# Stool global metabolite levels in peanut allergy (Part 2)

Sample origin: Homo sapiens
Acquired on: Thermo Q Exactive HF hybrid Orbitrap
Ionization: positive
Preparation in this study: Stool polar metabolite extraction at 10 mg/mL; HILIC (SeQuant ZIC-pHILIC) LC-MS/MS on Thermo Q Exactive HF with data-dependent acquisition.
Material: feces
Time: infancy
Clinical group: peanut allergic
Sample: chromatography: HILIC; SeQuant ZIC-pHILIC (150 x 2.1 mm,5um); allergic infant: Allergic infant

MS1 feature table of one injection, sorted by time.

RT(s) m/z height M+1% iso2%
426 188.068 3.0e5 - -
426 255.133 2.7e5 - -
426 339.154 2.4e5 - -
426 86.097 1.9e5 - -
426 408.227 1.8e5 - -
426 228.084 1.7e5 - -
426 277.116 1.5e5 - -
426 180.160 1.4e5 - -
426 166.756 1.4e5 - -
426 165.421 1.3e5 - -
426 179.082 1.3e5 - -
428 171.113 9.2e5 - -
428 302.123 5.3e5 10 -
428 289.091 3.9e5 - -
428 166.010 3.5e5 - -
428 270.096 2.4e5 - -
428 165.619 2.3e5 - -
428 234.076 2.0e5 - -
428 169.094 1.9e5 - -
428 103.124 1.4e5 - -
428 138.049 1.4e5 - -
429 141.066 3.8e5 - -
429 171.150 2.5e5 - -
429 339.157 2.3e5 - -
429 214.090 2.1e5 - -
429 285.157 1.8e5 - -
429 309.131 1.6e5 - -
429 301.088 1.6e5 - -
431 120.066 3.6e5 - -
431 289.089 2.9e5 - -
431 255.135 2.6e5 - -
431 432.186 2.1e5 - -
431 207.106 1.7e5 - -
431 205.119 1.7e5 - -
432 159.028 7.7e5 - -
432 166.051 4.7e5 - -
432 250.127 3.0e5 - -
432 318.180 2.8e5 - -
434 451.250 3.9e5 30 -
434 253.119 2.9e5 - -
